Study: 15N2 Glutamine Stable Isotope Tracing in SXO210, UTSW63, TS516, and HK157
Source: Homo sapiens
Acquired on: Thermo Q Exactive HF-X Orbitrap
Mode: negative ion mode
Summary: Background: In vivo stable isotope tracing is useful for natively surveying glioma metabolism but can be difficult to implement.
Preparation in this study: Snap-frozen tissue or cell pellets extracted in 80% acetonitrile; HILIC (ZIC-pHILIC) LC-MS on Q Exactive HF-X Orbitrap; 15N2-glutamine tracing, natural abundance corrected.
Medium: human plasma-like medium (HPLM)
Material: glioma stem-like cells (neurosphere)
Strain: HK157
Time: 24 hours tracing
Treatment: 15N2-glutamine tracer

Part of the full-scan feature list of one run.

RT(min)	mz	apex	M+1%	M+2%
8.25	205.001	7.9e4	-	-
8.25	199.170	7.0e4	-	-
8.25	520.072	6.8e4	-	-
8.25	187.061	6.6e4	-	-
8.25	206.001	6.6e4	-	-
8.25	219.978	6.4e4	-	-
8.25	144.029	5.6e4	-	-
8.25	193.035	5.3e4	-	-
8.25	195.042	4.9e4	-	-
8.25	322.034	4.0e4	-	-
8.27	332.052	3.4e5	-	-
8.27	204.004	2.4e5	-	-
8.27	391.989	1.7e5	-	-
8.27	228.049	1.6e5	-	-
8.27	519.075	1.2e5	-	-
8.27	168.985	1.2e5	-	-
8.27	327.997	1.0e5	-	-
8.27	85.029	8.9e4	-	-
8.27	544.054	8.7e4	-	-
8.27	244.023	7.3e4	-	-
8.27	225.018	6.9e4	-	-
8.27	240.062	6.6e4	-	-
8.27	361.979	4.3e4	-	-
8.27	80.012	3.8e4	-	-
8.27	261.072	3.6e4	-	-
8.29	337.063	7.2e5	18	14
8.29	375.018	6.9e5	11	7
8.29	353.037	6.7e5	14	11
8.29	169.024	6.0e5	6	-
8.29	331.055	5.8e5	-	-
8.29	354.034	4.8e5	15	-
8.29	338.060	4.7e5	12	-
8.29	359.045	4.6e5	12	-
8.29	376.016	4.3e5	11	-
8.29	360.042	3.6e5	-	-
8.29	390.992	2.8e5	-	-
8.29	250.019	1.9e5	-	-
8.29	224.858	1.7e5	-	-
8.29	184.998	1.4e5	-	-
8.29	369.010	1.3e5	-	-
8.29	370.008	1.2e5	-	-
8.29	545.050	1.2e5	-	-
8.29	208.065	1.0e5	-	-
8.29	242.985	1.0e5	-	-
8.29	251.016	9.6e4	-	-
8.29	528.079	6.5e4	-	-
8.29	561.025	5.7e4	-	-
8.29	232.020	5.6e4	-	-
8.29	300.891	5.6e4	-	-
8.29	157.062	4.3e4	-	-
8.29	110.025	4.3e4	-	-
8.31	146.014	6.6e5	-	-
8.31	184.001	3.8e5	-	-
8.31	231.023	1.7e5	-	-
8.31	146.058	1.3e5	-	-
8.31	146.051	1.2e5	-	-
8.31	100.040	1.1e5	-	-
8.31	225.986	1.1e5	-	-
8.31	320.011	1.0e5	-	-
8.31	251.028	1.0e5	-	-
8.31	103.055	9.2e4	-	-
8.31	281.978	7.5e4	-	-
8.31	401.130	6.0e4	-	-
8.31	219.062	6.0e4	-	-
8.31	110.940	5.5e4	-	-
8.31	172.042	4.7e4	-	-
8.31	94.982	4.7e4	-	-
8.31	165.059	4.3e4	-	-
8.31	243.957	4.2e4	-	-
8.31	195.906	4.0e4	-	-
8.33	266.005	3.2e5	-	-
8.33	250.031	3.0e5	-	-
8.33	334.125	1.9e5	-	-
8.33	170.019	1.6e5	-	-
8.33	241.960	1.2e5	-	-
8.33	267.002	8.5e4	-	-
8.33	384.828	6.6e4	-	-
8.33	160.949	6.0e4	-	-
8.33	96.244	3.8e4	-	-
8.35	301.065	1.7e5	-	-
8.35	302.062	1.2e5	-	-
8.35	227.983	3.7e4	-	-
8.37	160.061	2.4e5	-	-
8.37	119.011	5.0e4	-	-
8.37	148.015	4.8e4	-	-
8.37	142.929	4.5e4	-	-
8.39	384.833	8.1e4	-	-
8.39	214.033	7.4e4	-	-
8.39	366.014	4.9e4	-	-
8.39	115.920	4.9e4	-	-
8.39	185.082	3.8e4	-	-
8.39	190.985	3.8e4	-	-
8.39	101.042	3.7e4	-	-
8.41	89.037	6.0e5	-	-
8.41	115.003	4.9e5	-	-
8.41	251.989	3.2e5	-	-
8.41	236.015	2.8e5	-	-
8.41	217.007	1.1e5	-	-
8.41	102.064	1.0e5	-	-
8.41	252.986	8.4e4	-	-
8.41	362.961	7.1e4	-	-
8.41	211.971	6.4e4	-	-
8.41	236.004	6.2e4	-	-
8.41	96.977	5.2e4	-	-
8.41	218.005	4.3e4	-	-
8.41	238.911	3.7e4	-	-
8.41	191.986	3.5e4	-	-
8.43	287.049	6.7e5	7	-
8.43	154.012	6.6e5	-	-
8.43	288.046	4.3e5	-	-
8.43	114.019	2.0e5	-	-
8.43	169.986	1.9e5	-	-
8.43	155.009	1.8e5	-	-
8.43	346.987	1.4e5	-	-
8.43	303.023	1.1e5	-	-
8.43	309.031	9.0e4	-	-
8.43	189.989	8.7e4	-	-
8.43	237.012	8.7e4	-	-
8.43	325.005	8.5e4	-	-
8.43	227.945	6.5e4	-	-
8.43	332.010	6.4e4	-	-
8.43	305.996	6.3e4	-	-
8.43	304.020	6.1e4	-	-
8.43	291.982	6.1e4	-	-
8.43	170.983	6.1e4	-	-
8.43	430.055	5.8e4	-	-
8.43	347.984	5.5e4	-	-
8.43	395.930	5.4e4	-	-
8.43	384.986	5.0e4	-	-
8.43	484.050	4.9e4	-	-
8.43	276.007	4.6e4	-	-
8.43	174.992	4.2e4	-	-
8.43	241.217	4.1e4	-	-
8.43	431.052	3.8e4	-	-
8.44	220.000	8.8e4	-	-
8.44	267.963	7.9e4	-	-
8.44	506.031	7.5e4	-	-
8.44	352.015	6.6e4	-	-
8.44	333.992	5.8e4	-	-
8.44	522.006	5.8e4	-	-
8.44	165.014	4.4e4	-	-
8.44	236.077	4.1e4	-	-
8.44	280.957	4.0e4	-	-
8.44	428.026	3.8e4	-	-
8.44	116.025	3.8e4	-	-
8.46	132.003	2.4e5	-	-
8.46	429.058	6.7e4	-	-
8.46	175.061	4.2e4	-	-
8.48	164.011	7.0e5	10	-
8.48	116.928	1.0e5	-	-
8.48	333.023	7.0e4	-	-
8.48	236.918	6.8e4	-	-
8.48	92.928	5.7e4	-	-
8.48	119.059	5.1e4	-	-
8.48	229.083	5.0e4	-	-
8.48	530.992	4.3e4	-	-
8.48	157.006	3.7e4	-	-
8.50	351.012	6.5e5	-	-
8.50	366.986	3.2e5	16	10
8.50	291.083	2.2e5	-	-
8.50	340.924	1.4e5	-	-
8.50	433.015	1.3e5	-	-
8.50	218.067	1.2e5	-	-
8.50	204.970	1.1e5	-	-
8.50	257.924	8.9e4	-	-
8.50	118.969	7.6e4	-	-
8.50	219.064	5.5e4	-	-
8.50	280.104	4.9e4	-	-
8.50	155.947	4.6e4	-	-
8.50	488.982	4.1e4	-	-
8.50	303.003	3.9e4	-	-
8.52	188.056	3.5e5	-	-
8.52	173.957	1.9e5	-	-
8.52	116.972	1.9e5	-	-
8.52	336.898	1.7e5	27	-
8.52	346.993	1.2e5	-	-
8.52	209.934	8.6e4	-	-
8.52	286.916	7.1e4	-	-
8.52	204.913	6.2e4	-	-
8.52	132.946	4.9e4	-	-
8.52	302.890	4.8e4	-	-
8.52	288.909	4.6e4	-	-
8.52	176.983	4.5e4	-	-
8.52	292.891	4.2e4	-	-
8.52	316.879	3.8e4	-	-
8.52	440.883	3.7e4	-	-
8.54	154.947	4.6e5	-	-
8.54	210.931	3.1e5	-	-
8.54	232.979	1.8e5	-	-
8.54	215.067	1.5e5	-	-
8.54	448.989	1.4e5	-	-
8.54	246.981	1.3e5	-	-
8.54	132.923	8.6e4	-	-
8.54	302.947	6.4e4	-	-
8.54	344.005	6.2e4	-	-
8.54	335.035	4.9e4	-	-
8.54	380.905	4.5e4	-	-
8.54	362.906	4.2e4	-	-
8.54	130.957	4.1e4	-	-
8.54	538.860	4.0e4	-	-
